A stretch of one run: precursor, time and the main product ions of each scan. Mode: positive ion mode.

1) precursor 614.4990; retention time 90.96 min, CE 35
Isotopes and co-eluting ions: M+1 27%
vs, >70%: [586.6260]
s, 30-70%: [596.5437]
m, 10-30%: [284.2317 572.8558 573.5875]
w, <10%: [553.3657 554.6238 587.7314 597.2498]

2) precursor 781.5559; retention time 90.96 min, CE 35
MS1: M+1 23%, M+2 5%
vs, >70%: [763.5219]
m, 10-30%: [332.8049 409.2960 439.7496 647.6013 650.0837 675.4332 680.1180 723.1872]
w, <10%: [237.1509 303.0899 369.1649 529.2778 661.4993 732.9022 735.7437 746.5959 754.2586]

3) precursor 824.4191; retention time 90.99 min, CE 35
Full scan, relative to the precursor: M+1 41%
vs, >70%: [646.4608]
s, 30-70%: [574.4146 703.4655 749.4512 806.6279]
m, 10-30%: [445.2426 463.2880 499.1967 517.3634 528.5711 592.5843 628.4758 672.3941 678.4778 721.5029 731.4891 796.4588 805.9560]

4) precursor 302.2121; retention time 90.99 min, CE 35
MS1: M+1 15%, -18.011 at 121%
vs, >70%: [284.1810]
w, <10%: [117.0192 129.0356 141.0579 155.0438 157.9930 168.1079 169.0803 172.0992 182.0814 183.0796 186.0792 204.0663 242.1945 256.2609 258.2893 259.1673 260.1998]

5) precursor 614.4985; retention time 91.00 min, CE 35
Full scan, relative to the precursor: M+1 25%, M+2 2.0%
vs, >70%: [586.7198]
m, 10-30%: [284.2539 572.7131 573.4449 587.5569 596.6130]
w, <10%: [182.1024 243.1360 256.0163 293.1736 321.0981 461.4116 487.7340 585.9290 597.3276 602.7220]

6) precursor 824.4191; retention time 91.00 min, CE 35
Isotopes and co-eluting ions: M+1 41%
vs, >70%: [646.3633 806.4926]
s, 30-70%: [517.4387 574.3932 749.4432]
m, 10-30%: [445.5072 463.4769 499.4543 592.5150 628.5945 647.4708 672.3979 678.3939 703.4241 731.4606 750.5025 796.5261 807.5094]

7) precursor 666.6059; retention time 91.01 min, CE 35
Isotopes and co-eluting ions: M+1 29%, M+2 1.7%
vs, >70%: [648.5248]
m, 10-30%: [425.3607 538.5926 581.5095 646.2394 649.4237]
w, <10%: [311.2108 365.1707 379.4361 394.3566 402.9446 474.3005 569.2321 594.6476 617.4928 620.7104 632.7418 645.4407]

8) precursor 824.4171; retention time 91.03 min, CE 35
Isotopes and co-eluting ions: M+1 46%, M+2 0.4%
vs, >70%: [646.4179 806.5397]
s, 30-70%: [574.5151 592.4981 703.4987 731.4927 749.4069]
m, 10-30%: [445.5059 462.2954 463.4488 499.4914 517.4758 556.4727 628.3432 672.4418 678.4287 796.5091 805.8416]

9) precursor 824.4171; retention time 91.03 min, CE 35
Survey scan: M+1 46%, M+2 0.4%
vs, >70%: [646.4202 806.5175]
s, 30-70%: [574.4360 592.5162 647.4907 749.4796]
m, 10-30%: [462.7352 463.5241 499.4065 517.4258 556.5405 575.5740 628.4470 703.4062 721.4611 731.3784 796.4399 807.5007]

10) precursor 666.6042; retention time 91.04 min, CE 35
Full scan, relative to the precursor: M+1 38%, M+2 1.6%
vs, >70%: [648.5699]
s, 30-70%: [425.2385]
m, 10-30%: [223.2690 490.4180 535.8795 592.7603 599.0664 602.3481 626.5256 630.1269 634.7000 645.6828]
w, <10%: [211.1368 413.1325 432.1802 436.3240 604.9930 623.4727]

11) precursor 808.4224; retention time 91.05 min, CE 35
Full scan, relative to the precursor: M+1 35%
vs, >70%: [790.6364]
m, 10-30%: [558.4340 612.4712 630.4302 646.4641 687.4835 705.3421 715.3860 733.4937 762.4688 789.8344]
w, <10%: [500.6055 508.1200 535.1992 664.5526 669.4793 679.4736 772.5939]

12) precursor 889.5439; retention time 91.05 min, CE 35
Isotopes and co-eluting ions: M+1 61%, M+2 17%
vs, >70%: [611.3616]
s, 30-70%: [551.4409]
m, 10-30%: [610.5983 861.8145]
w, <10%: [550.5092 583.4657 609.7501 861.1602]

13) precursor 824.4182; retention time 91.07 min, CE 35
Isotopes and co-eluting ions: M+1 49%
vs, >70%: [646.4033 806.5146]
s, 30-70%: [463.4789 574.4711 647.4718 749.4486 807.5735]
m, 10-30%: [445.4539 499.4687 517.5292 592.5334 628.4628 672.3205 678.4202 703.4731 721.3491 731.4383 796.4813]

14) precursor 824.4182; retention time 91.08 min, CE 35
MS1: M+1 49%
vs, >70%: [647.3928 807.5167]
s, 30-70%: [575.5968 704.5065 750.4259 808.4782]
m, 10-30%: [463.5100 464.5178 500.3981 517.4160 593.4550 629.5195 646.4122 648.4516 679.4921 732.4227 751.5336 797.4913]

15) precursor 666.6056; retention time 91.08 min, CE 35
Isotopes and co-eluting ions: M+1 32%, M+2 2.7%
vs, >70%: [648.3162 649.2117]
s, 30-70%: [261.2581 425.2591 603.1054]
m, 10-30%: [215.0920 335.3459 403.1600 413.4083 455.3953 493.1464 513.4617 604.6694 607.6180 622.3057 628.5287 638.3649 643.0887]

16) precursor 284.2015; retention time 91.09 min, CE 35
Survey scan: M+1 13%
vs, >70%: [268.2159]
s, 30-70%: [129.8806 257.2213]
m, 10-30%: [130.9831 132.0313 144.0548 158.0845 172.0197 173.0452 184.1295 202.1685 230.2603 258.3111 269.2722]
w, <10%: [107.0265 157.0796 186.1132 244.2004]

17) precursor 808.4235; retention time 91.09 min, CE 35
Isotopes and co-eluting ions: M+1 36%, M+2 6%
vs, >70%: [790.4272]
m, 10-30%: [558.5692 612.3871 646.4440 715.4394 733.4292]
w, <10%: [432.4080 494.4210 500.4996 501.4720 508.4141 584.4137 623.6625 630.3256 669.5311 687.6385 751.4594 762.5901]

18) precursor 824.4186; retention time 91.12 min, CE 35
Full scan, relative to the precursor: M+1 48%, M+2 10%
vs, >70%: [647.3802 807.4844]
s, 30-70%: [575.4741 593.5291 629.4988 704.5186 750.3491 808.6054]
m, 10-30%: [463.4547 464.4780 517.3596 518.4485 646.3840 648.5107 679.3893 722.4222 732.5000 797.4847]

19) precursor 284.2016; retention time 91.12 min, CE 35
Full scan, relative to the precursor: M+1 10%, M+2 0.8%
vs, >70%: [268.2382]
s, 30-70%: [129.9567 257.2039]
m, 10-30%: [105.8699 131.0255 132.0464 141.9131 144.0410 158.0195 172.0682 184.0627 202.1286 230.2627 258.2921 269.2827]
w, <10%: [162.1007 173.0266 186.0428]

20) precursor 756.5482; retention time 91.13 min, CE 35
vs, >70%: [738.3990]
m, 10-30%: [488.2247 608.9026 703.6465 706.6960 723.8791 727.5367 737.2632]
w, <10%: [261.2779 274.3146 462.1026 498.4675 505.5585 571.5391 664.4770 671.7650 702.5440 726.5820]

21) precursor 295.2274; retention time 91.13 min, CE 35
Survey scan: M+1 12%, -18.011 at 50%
vs, >70%: [277.2082]

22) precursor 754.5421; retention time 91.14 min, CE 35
vs, >70%: [736.3797]
s, 30-70%: [735.7250]
m, 10-30%: [274.2045 607.3881 612.5192 679.5395 714.8775 716.1512]
w, <10%: [342.4195 423.9181 497.5505 586.3937 625.4496 664.3908 706.5664 710.6688 711.4385 722.4032]

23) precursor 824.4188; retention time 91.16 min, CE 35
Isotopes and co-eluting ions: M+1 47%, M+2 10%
vs, >70%: [647.3990 807.4818]
s, 30-70%: [575.5500 593.4478 646.3856 704.5350 750.4216]
m, 10-30%: [446.4500 463.4310 464.4883 500.4283 518.4551 629.6290 673.4120 679.4752 732.3873 797.4814 808.5964]

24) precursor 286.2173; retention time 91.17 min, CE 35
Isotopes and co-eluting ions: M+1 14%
vs, >70%: [268.2150]
s, 30-70%: [130.0003]
m, 10-30%: [130.9912 132.0177 142.0411 144.0197 157.9999 172.0600 173.0632 202.1627 230.2376 257.2635 258.2914 269.2827]
w, <10%: [105.9734 107.0162 162.0724 184.1644]

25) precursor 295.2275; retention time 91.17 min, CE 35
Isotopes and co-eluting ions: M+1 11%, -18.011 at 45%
vs, >70%: [277.2212]

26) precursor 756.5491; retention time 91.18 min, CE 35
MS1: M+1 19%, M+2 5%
vs, >70%: [497.4948 711.7060 737.9156]
s, 30-70%: [389.4664 479.3519 511.5522 530.4001 583.3396 588.5116 670.5905 679.2690 696.0831 698.4996 727.3375 736.8789]
m, 10-30%: [459.4622 578.5031 603.3570]

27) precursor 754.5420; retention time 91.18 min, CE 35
vs, >70%: [736.3006]
m, 10-30%: [388.4343 443.1837 607.3065 694.5786]
w, <10%: [274.0853 365.4048 393.3942 429.0742 463.7725 528.2685 590.3098 619.5847 666.3118 684.3265 708.2678 720.7950 737.4597]

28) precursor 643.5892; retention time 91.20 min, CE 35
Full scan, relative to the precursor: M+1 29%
vs, >70%: [625.4614]
m, 10-30%: [301.1489 354.9536 362.8544 367.1359 445.4179 491.3393 505.0720 507.0380 579.7992 597.2999 615.6450 626.4594 630.2877 633.7782]
w, <10%: [335.3540 349.2124 388.2623]

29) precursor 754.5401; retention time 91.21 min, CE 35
vs, >70%: [607.3342 736.4641]
s, 30-70%: [463.2941 708.1313 735.3467]
m, 10-30%: [228.9682 342.3438 349.2086 359.2321 423.0974 502.4562 625.2645 640.2523 670.5023 692.5907 694.5266 710.7286 738.2643]

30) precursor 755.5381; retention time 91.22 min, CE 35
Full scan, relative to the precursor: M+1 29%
vs, >70%: [737.7672 738.5161]
s, 30-70%: [499.2410 671.4401]
m, 10-30%: [301.2765 338.6892 423.3462 433.2124 468.4224 492.4098 501.5195 559.7379 598.4116 608.3113 618.7328 623.7647 663.1665 696.3399]

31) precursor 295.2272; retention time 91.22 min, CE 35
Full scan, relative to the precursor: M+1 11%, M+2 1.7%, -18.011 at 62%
vs, >70%: [277.2683]

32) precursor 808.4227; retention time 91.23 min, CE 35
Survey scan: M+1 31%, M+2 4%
vs, >70%: [790.6041]
s, 30-70%: [789.9928]
m, 10-30%: [558.5867 612.5645 661.5673 715.3702 733.3740 762.2462]
w, <10%: [445.3173 483.5575 500.7139 501.6612 602.5087 630.4763 643.6387 678.5820 687.6894 735.3232]

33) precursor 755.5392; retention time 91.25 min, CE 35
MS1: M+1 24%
vs, >70%: [736.4697 737.4526]
m, 10-30%: [439.3676 461.7910 474.6584 497.6578 517.3869 535.2949 561.2436 659.2722 727.5451]
w, <10%: [218.9814 267.1441 420.4775 570.2916 607.4166 623.7091 625.6308]

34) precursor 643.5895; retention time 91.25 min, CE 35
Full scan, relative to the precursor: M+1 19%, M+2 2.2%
vs, >70%: [625.4235]
s, 30-70%: [626.4681]
m, 10-30%: [447.7207 470.4177 524.4290 612.1356]
w, <10%: [216.7604 279.2198 327.3863 356.1174 388.3355 391.8353 498.3229 545.5775 571.0786 600.7073 616.5023 631.4164]

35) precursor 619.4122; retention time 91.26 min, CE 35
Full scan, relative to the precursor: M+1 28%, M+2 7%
vs, >70%: [601.4113]
s, 30-70%: [425.3824]
m, 10-30%: [600.7081]
w, <10%: [581.0157 587.4948 588.1185]

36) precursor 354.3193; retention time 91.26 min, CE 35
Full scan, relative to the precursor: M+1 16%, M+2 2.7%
vs, >70%: [313.2673]
s, 30-70%: [331.1190]
m, 10-30%: [336.3275]
w, <10%: [295.1272]

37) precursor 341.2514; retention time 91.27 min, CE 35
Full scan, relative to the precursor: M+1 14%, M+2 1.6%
vs, >70%: [323.2368]
w, <10%: [120.9444 187.1285 247.2631 305.3477 313.2380]

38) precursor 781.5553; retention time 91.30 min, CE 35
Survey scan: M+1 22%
vs, >70%: [762.6324 763.5975]
s, 30-70%: [409.3721 411.4744 537.4621 652.2487 749.4975]
m, 10-30%: [283.0982 304.2302 403.6564 439.3146 471.0354 513.2745 519.4797 585.2912 609.5654 683.5936 751.2250]

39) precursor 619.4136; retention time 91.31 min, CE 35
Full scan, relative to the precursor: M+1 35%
vs, >70%: [601.2233]
s, 30-70%: [425.3580]
w, <10%: [409.3859 433.4399 601.9677]

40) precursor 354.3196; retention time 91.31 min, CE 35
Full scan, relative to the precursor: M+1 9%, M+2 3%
vs, >70%: [313.2159]
s, 30-70%: [331.0737]
m, 10-30%: [336.3492]
w, <10%: [295.2314]

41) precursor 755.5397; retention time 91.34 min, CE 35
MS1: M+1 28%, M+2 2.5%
vs, >70%: [736.4648]
s, 30-70%: [708.9823 719.8072 722.1973 723.1691 737.4311]
m, 10-30%: [254.8986 389.1893 406.2287 479.2491 497.6878 515.3208 520.4081 554.6474 582.2723 611.0560 658.8658 710.5779]

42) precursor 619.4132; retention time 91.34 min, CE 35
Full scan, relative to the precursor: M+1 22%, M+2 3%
vs, >70%: [601.2771]
s, 30-70%: [425.3187]
w, <10%: [587.5451 600.4442]

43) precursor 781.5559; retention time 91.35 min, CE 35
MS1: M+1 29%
vs, >70%: [501.4674 543.1235 652.4836 684.2061]
s, 30-70%: [347.2512 499.6895 503.6985 539.5192 631.4703 646.1658 682.7707 692.3571 713.5363 718.5781 721.0807 745.6829 759.2772 763.7123]

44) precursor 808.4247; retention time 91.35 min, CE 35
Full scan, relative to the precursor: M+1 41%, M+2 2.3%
vs, >70%: [790.4498 791.4387]
m, 10-30%: [661.4955 715.4764 733.4861]
w, <10%: [274.2231 329.1882 500.3889 501.5367 517.7474 540.4383 558.6118 559.5429 612.6012 643.4439 644.4973 716.5685 744.5763]

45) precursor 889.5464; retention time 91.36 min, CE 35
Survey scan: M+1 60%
vs, >70%: [611.3463]
s, 30-70%: [551.3932]
m, 10-30%: [610.4698 861.7725]
w, <10%: [550.1976 579.4608 583.5317 861.0466]

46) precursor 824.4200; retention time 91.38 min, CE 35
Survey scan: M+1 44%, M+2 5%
vs, >70%: [646.3939 806.5172]
s, 30-70%: [574.4993 628.5035 703.5435 749.5121]
m, 10-30%: [445.4203 463.5597 499.5103 517.4708 556.4489 592.4506 672.3593 677.2399 678.4034 721.5709 731.4683 796.5084]

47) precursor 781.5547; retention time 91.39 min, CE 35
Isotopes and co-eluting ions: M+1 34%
vs, >70%: [652.5432]
s, 30-70%: [531.4868 685.6345 760.8010 763.1412]
m, 10-30%: [393.3212 551.5469 574.1783 610.3284 679.5056 681.2077 706.6127 709.0145 720.1932 735.2741 736.3890 737.7247 745.5317]

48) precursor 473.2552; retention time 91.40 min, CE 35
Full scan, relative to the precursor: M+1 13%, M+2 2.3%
vs, >70%: [193.1850 217.2093 296.2262 311.2633 381.3331 455.3688]
s, 30-70%: [191.1430 199.0935 211.0638 243.0392 245.0694 273.1497 315.3504 335.3486 339.3333 340.3751 363.3532 411.3888]

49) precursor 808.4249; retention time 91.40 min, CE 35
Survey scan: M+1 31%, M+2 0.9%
vs, >70%: [790.3770 791.4516]
m, 10-30%: [329.1526 612.4377 661.6416 715.5068]
w, <10%: [274.1643 483.3706 499.4241 500.5450 540.4685 630.6048 643.3948 644.5143 646.5817 679.2899 687.4374 716.4797]

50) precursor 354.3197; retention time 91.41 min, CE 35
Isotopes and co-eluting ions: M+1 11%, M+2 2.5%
vs, >70%: [313.2317]
s, 30-70%: [331.1479]
m, 10-30%: [336.3202]
w, <10%: [295.2646 326.3497]

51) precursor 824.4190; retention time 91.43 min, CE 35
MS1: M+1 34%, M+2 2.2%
vs, >70%: [646.4168 806.5576]
s, 30-70%: [574.4400 628.4300 749.5974 796.4392]
m, 10-30%: [445.3961 463.4404 499.2836 517.5369 592.3741 672.4022 678.5276 703.4707 721.5749 731.4075 788.4551 805.6313]

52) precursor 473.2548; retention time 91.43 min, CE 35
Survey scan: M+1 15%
vs, >70%: [193.1680 296.2034]
s, 30-70%: [190.9677 203.0979 219.1913 227.0822 245.1646 286.1491 287.2680 297.2593 311.2691 314.2962 315.2848 339.2954 340.4032 349.3126 367.2606 381.3880]

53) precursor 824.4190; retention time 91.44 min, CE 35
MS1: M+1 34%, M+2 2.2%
vs, >70%: [646.4074 806.4304]
s, 30-70%: [574.4527 703.4044 749.4250 807.5081]
m, 10-30%: [445.4852 463.5314 499.4558 517.4935 592.5259 628.5230 647.5355 672.4781 678.4454 731.3799 750.5258 796.4907]

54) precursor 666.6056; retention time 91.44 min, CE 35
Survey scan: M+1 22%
vs, >70%: [648.3672]
m, 10-30%: [475.0816 513.4630 568.1464 649.0536 649.7219 650.5263]
w, <10%: [225.9641 286.3524 384.3604 450.3353 491.3126 500.3724 522.0408 537.7491 575.9192 591.5518 631.2410]

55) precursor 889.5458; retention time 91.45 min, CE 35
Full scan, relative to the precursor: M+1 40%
vs, >70%: [611.5076]
s, 30-70%: [551.4344 610.8854]
m, 10-30%: [861.7891]
w, <10%: [550.3766 579.4487 583.4376 609.5389 861.0510]

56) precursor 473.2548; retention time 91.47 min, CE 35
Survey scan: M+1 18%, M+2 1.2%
vs, >70%: [245.1562 273.1409 311.3503 314.1459 340.3735]
s, 30-70%: [193.0636 227.1435 269.0571 286.1059 287.3553 296.2695 297.2653 315.1596 339.3296 363.3347 367.3820 381.2802 445.1714]

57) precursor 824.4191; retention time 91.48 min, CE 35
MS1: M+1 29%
vs, >70%: [806.4966]
s, 30-70%: [574.4216 646.4925 749.5349]
m, 10-30%: [445.5137 462.5580 463.5057 499.5408 517.4133 566.3555 592.4415 600.4952 628.4218 703.5778 721.4156 778.4666 796.4144]
w, <10%: [672.4877]

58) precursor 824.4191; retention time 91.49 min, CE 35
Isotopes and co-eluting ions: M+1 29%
vs, >70%: [646.4141 806.5020]
s, 30-70%: [463.4301 749.5605 807.5648]
m, 10-30%: [499.4489 517.5427 556.4606 574.4869 575.5067 592.5395 628.3284 647.5399 672.4556 685.8069 703.3603 731.5575 796.6829]

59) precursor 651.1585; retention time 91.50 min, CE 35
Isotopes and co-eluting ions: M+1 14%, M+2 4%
vs, >70%: [271.0692]
s, 30-70%: [519.1273]
w, <10%: [433.1151 475.3127 618.3935 632.4769]

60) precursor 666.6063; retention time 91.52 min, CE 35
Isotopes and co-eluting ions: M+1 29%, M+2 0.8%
vs, >70%: [648.4827]
m, 10-30%: [537.5685 649.2968]
w, <10%: [191.1423 340.3622 413.1291 436.3486 465.1296 472.5155 495.3912 505.4973 578.4235 604.1456 621.0604 635.3270 643.5773 647.3636]

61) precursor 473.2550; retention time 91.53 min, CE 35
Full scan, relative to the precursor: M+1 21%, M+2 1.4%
vs, >70%: [193.1907 296.1482 340.2384]
s, 30-70%: [164.9844 199.0114 217.2600 227.1941 248.1283 273.2156 286.2781 287.3308 297.2991 307.2976 314.2847 315.3167 339.1998 353.2794 381.2553]

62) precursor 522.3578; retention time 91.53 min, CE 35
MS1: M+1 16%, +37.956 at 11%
vs, >70%: [504.5457]
s, 30-70%: [184.1051]
w, <10%: [337.3654]

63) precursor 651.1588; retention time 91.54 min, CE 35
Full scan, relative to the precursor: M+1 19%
vs, >70%: [271.1801]
s, 30-70%: [519.2755]
m, 10-30%: [618.2087]
w, <10%: [403.3349 424.4558 565.1998 619.2835 633.0287 633.6602]

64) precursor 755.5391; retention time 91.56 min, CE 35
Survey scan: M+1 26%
vs, >70%: [738.2518]
s, 30-70%: [497.5266 499.3932 502.6740]
m, 10-30%: [396.3491 496.6986 520.7526 596.3164 599.1617 602.5900 615.1015 619.7350 620.6406 638.8528 657.3779 665.4211 725.6465 739.3904]

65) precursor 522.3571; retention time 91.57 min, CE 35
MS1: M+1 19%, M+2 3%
vs, >70%: [504.4703]
s, 30-70%: [184.0666]

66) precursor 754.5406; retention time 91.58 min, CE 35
vs, >70%: [736.4528]
s, 30-70%: [624.5281 625.6758]
m, 10-30%: [313.3535 459.3491 465.3974 504.5490 520.6057 553.3982 593.5967 610.0418 619.6932 623.2283 710.4161 719.3153 722.0062 731.1295 735.5903]

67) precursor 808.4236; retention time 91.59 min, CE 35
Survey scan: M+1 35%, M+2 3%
vs, >70%: [790.5286]
m, 10-30%: [687.5828 733.3647 789.7959]
w, <10%: [343.3742 501.3541 540.6454 558.4783 612.4571 630.5424 646.5640 653.6749 661.5350 662.4023 678.8350 715.5506 746.5251 772.6959]

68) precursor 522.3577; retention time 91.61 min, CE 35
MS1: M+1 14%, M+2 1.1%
vs, >70%: [504.5308]
s, 30-70%: [184.0681]

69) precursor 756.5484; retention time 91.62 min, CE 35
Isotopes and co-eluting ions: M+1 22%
vs, >70%: [738.0005]
s, 30-70%: [658.7142 669.8116 718.4118 738.6509]
m, 10-30%: [333.3526 499.5525 505.4548 520.6326 539.5118 582.5441 610.4166 613.2590 701.1901 710.1479 725.1241 737.1587 739.3304]

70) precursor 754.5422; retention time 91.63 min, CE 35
vs, >70%: [736.4570]
s, 30-70%: [251.2073 544.3875 554.1640 650.7621 686.5513 688.3140 705.1491 717.2222 730.5832 737.2045]
m, 10-30%: [378.3908 398.2705 588.4085 617.2777 680.5958 701.2489 709.1672]

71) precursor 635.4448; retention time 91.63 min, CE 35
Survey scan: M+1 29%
vs, >70%: [425.3454]
w, <10%: [424.7314 617.5844]

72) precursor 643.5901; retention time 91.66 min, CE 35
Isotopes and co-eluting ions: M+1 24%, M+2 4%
vs, >70%: [625.3692]
m, 10-30%: [254.0393 375.3608 425.3677 445.2700 482.2891 513.3042 518.2541 554.3105 561.3946 569.4623 581.4515 592.7390 597.3398 599.6866 611.5717 615.5336 618.5417]

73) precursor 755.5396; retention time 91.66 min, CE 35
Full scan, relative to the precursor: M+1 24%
vs, >70%: [476.7869 737.9637 738.6464]
s, 30-70%: [289.2678 372.2723 467.4018 479.4225 497.4112 499.2408 535.1977 539.5347 632.3729 648.2932 654.2097 680.6110 681.4565 735.6548 737.1734]

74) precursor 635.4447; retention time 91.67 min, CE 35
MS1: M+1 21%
vs, >70%: [425.2831]
w, <10%: [617.4387]

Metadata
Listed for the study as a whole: Petroselinum crispum, blank sample
Acquired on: LTQ-FT (Thermo Fisher Scientific)
Sample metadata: tissue: root; cultivar: Paramount; organism: Petroselinum crispum
Study: LC-MS analysis of parsley
Accession: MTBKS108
